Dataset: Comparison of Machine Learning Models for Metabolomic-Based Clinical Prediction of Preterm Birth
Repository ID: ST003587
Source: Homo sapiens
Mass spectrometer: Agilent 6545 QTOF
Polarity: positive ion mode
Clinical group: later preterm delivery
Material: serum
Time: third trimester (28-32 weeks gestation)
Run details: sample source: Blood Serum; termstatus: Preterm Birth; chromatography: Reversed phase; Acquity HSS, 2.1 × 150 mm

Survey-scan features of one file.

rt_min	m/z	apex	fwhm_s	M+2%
1.23	303.030	5.9e2	4	-
1.23	216.054	5.8e2	5	-
1.23	226.045	5.7e2	4	-
1.23	295.065	5.3e2	4	-
1.23	326.122	5.0e2	3	-
1.23	124.086	5.0e2	3	-
1.23	205.029	4.5e2	4	-
1.23	174.014	4.2e2	6	-
1.23	115.075	4.1e2	3	-
1.23	306.080	4.0e2	2	-
1.23	326.242	3.8e2	3	-
1.23	214.002	3.5e2	3	-
1.23	69.070	3.4e2	2	-
1.23	427.106	3.4e2	2	-
1.23	232.086	3.0e2	3	-
1.23	159.113	2.4e2	2	-
1.23	273.144	2.3e2	2	-
1.23	260.112	1.2e3	4	-
1.23	98.059	9.5e2	3	-
1.23	204.123	9.5e2	4	-
1.23	152.069	7.8e2	5	-
1.23	225.126	7.5e2	4	-
1.23	94.018	6.7e2	7	-
1.23	252.987	6.6e2	3	-
1.23	209.089	6.6e2	6	-
1.23	260.079	6.2e2	4	-
1.23	200.091	6.1e2	4	-
1.23	210.111	5.8e2	5	-
1.23	234.097	5.2e2	2	-
1.23	89.070	5.1e2	4	-
1.23	234.169	4.7e2	4	-
1.23	366.115	4.6e2	4	-
1.23	228.123	4.6e2	3	-
1.23	139.075	4.5e2	3	-
1.23	411.181	4.2e2	3	-
1.23	110.059	4.1e2	3	-
1.23	164.106	3.9e2	2	-
1.23	354.209	3.7e2	1	-
1.23	248.112	3.6e2	2	-
1.23	126.053	3.6e2	4	-
1.23	315.190	3.6e2	2	-
1.23	146.118	3.4e2	3	-
1.23	338.075	3.3e2	1	-
1.23	254.101	3.1e2	2	-
1.24	217.155	1.4e3	4	-
1.24	180.101	1.3e3	4	-
1.24	320.156	1.3e3	6	-
1.24	237.000	1.1e3	5	-
1.24	273.094	9.8e2	6	-
1.24	365.140	7.4e2	6	-
1.24	212.128	6.3e2	3	-
1.24	298.176	6.0e2	3	-
1.24	224.089	5.7e2	6	-
1.24	327.190	5.5e2	5	-
1.24	260.043	5.2e2	5	-
1.24	114.531	4.5e2	5	-
1.24	190.143	4.2e2	2	-
1.24	188.093	3.8e2	2	-
1.24	337.146	1.5e3	5	-
1.24	219.017	1.4e3	5	-
1.24	233.099	1.3e3	6	-
1.24	203.089	1.3e3	7	-
1.24	243.083	1.2e3	7	-
1.24	305.119	6.1e2	6	-
1.24	345.136	4.8e2	4	-
1.25	117.054	6.9e2	5	-
1.25	233.033	6.1e2	5	-
1.25	235.998	3.9e2	9	-
1.25	259.077	3.3e2	4	-
1.26	176.029	9.8e2	8	-
1.26	240.084	8.8e2	7	-
1.26	175.048	7.5e2	7	-
1.26	247.111	3.8e2	6	-
1.26	352.126	3.1e2	3	-
1.26	223.048	2.9e2	3	-
1.26	275.109	6.1e2	7	-
1.26	250.104	3.9e2	3	-
1.26	98.975	3.5e2	3	-
1.26	311.065	3.4e2	4	-
1.26	353.012	3.2e2	4	-
1.27	185.984	5.2e2	9	-
1.27	247.015	3.1e2	3	-
1.28	199.058	9.9e2	8	-
1.28	333.046	5.3e2	10	-
1.28	162.017	4.9e2	9	-
1.28	128.986	9.4e2	7	-
1.28	201.073	7.6e2	8	-
1.29	207.044	3.5e2	4	-
1.29	289.019	3.4e2	6	-
1.29	188.000	7.3e2	26	-
1.29	196.973	3.3e2	6	-
1.30	168.064	3.4e2	6	-
1.30	115.963	3.0e2	4	-
1.31	114.025	3.5e2	2	-
1.31	178.122	3.3e2	6	-
1.31	306.010	2.9e2	3	-
1.32	104.107	3.8e2	13	-
1.32	107.009	2.6e2	3	-
1.32	163.048	5.3e2	5	-
1.32	249.028	3.9e2	5	-
1.33	131.930	4.4e2	12	-
1.34	90.091	3.3e2	3	-
1.34	209.059	4.7e2	15	-
1.34	140.950	3.5e2	2	-
1.35	111.968	2.7e2	8	-
1.36	327.095	3.9e2	4	-
1.36	293.147	3.0e2	5	-
1.37	94.504	9.9e2	16	-
1.37	235.048	6.9e2	5	-
1.38	259.025	2.9e2	7	-
1.38	115.961	2.9e2	2	-
1.38	81.010	4.0e2	4	-
1.39	85.498	4.6e2	19	-
1.39	189.006	5.1e2	7	-
1.39	238.013	2.6e2	2	-
1.40	98.060	3.5e2	6	-
1.40	114.025	2.7e2	3	-
1.41	193.974	5.7e2	12	-
1.41	86.060	5.0e2	5	-
1.42	178.010	4.6e2	32	-
1.42	235.000	5.2e2	13	-
1.43	244.994	1.2e3	12	-
1.43	286.043	6.1e2	18	-
1.43	337.041	4.1e2	9	-
1.44	137.019	6.8e2	33	-
1.44	69.495	4.5e2	15	-
1.44	198.989	4.5e2	30	-
1.44	98.984	2.7e2	4	-
1.44	143.033	2.6e2	3	-
1.44	160.957	5.2e2	216	-
1.44	213.109	3.3e2	3	-
1.45	269.054	1.1e3	20	-
1.45	90.008	8.8e2	66	-
1.47	162.035	2.6e2	7	-
1.47	184.986	3.1e2	4	-
1.48	128.071	1.1e3	6	-
1.48	142.961	4.0e2	55	-
1.49	109.076	7.3e2	5	-
1.49	163.018	3.9e2	17	-
1.51	97.969	1.1e3	77	-
1.51	90.091	3.5e2	7	-
1.51	175.060	4.0e2	12	-
1.52	261.984	3.6e2	6	-
1.53	88.932	1.0e3	51	-
1.53	112.956	3.8e2	28	-
1.53	161.029	3.4e2	4	-
1.53	131.930	3.0e2	6	-
1.54	191.972	6.7e2	18	-
1.54	67.997	3.5e2	2	-
1.54	213.109	3.2e2	2	-
1.54	135.003	2.7e2	5	-
1.56	89.940	2.9e2	3	-
1.57	185.078	1.4e3	8	-
1.58	139.963	4.3e2	33	-
1.58	181.026	3.3e2	2	-
1.59	172.097	7.9e2	8	-
1.59	130.966	4.8e2	66	-
1.59	140.951	3.3e2	13	-
1.60	111.968	3.0e2	6	-
1.60	202.180	8.5e2	5	-
1.60	189.007	3.4e2	4	-
1.61	149.018	1.1e3	5	-
1.62	168.063	9.6e2	6	-
1.62	235.048	9.5e2	6	-
1.63	85.498	3.6e2	3	-
1.63	175.084	2.4e2	2	-
1.63	140.951	4.0e2	24	-
1.65	88.075	3.8e2	4	-
1.66	289.089	8.9e2	14	-
1.67	261.984	2.9e2	3	-
1.68	90.091	3.3e2	4	-
1.69	122.964	1.1e3	148	-
1.70	201.073	3.4e2	6	-
1.71	190.108	3.0e2	4	-
1.71	155.068	1.3e3	6	-
1.71	223.105	4.6e2	11	-
1.71	100.076	2.8e2	5	-
1.73	173.031	2.6e2	3	-
1.74	153.066	4.8e2	6	-
1.74	133.105	1.3e3	11	-
1.74	91.007	3.9e2	11	-
1.74	167.057	3.7e2	6	-
1.74	215.089	2.3e2	2	-
1.75	239.077	4.4e2	8	-
1.75	259.078	3.4e2	5	-
1.75	189.007	1.3e3	4	-
1.75	255.084	1.1e3	5	-
1.75	196.094	5.2e2	5	-
1.75	97.991	4.7e2	3	-
1.75	184.028	4.7e2	3	-
1.76	166.018	3.5e2	3	-
1.76	278.975	2.8e2	5	-
1.76	169.058	5.8e2	4	-
1.76	115.962	3.6e2	25	-
1.77	124.991	1.3e3	4	-
1.77	210.074	5.4e2	8	-
1.77	87.925	4.1e2	30	-
1.77	69.495	3.9e2	21	-
1.77	210.988	3.6e2	3	-
1.77	181.988	2.7e2	3	-
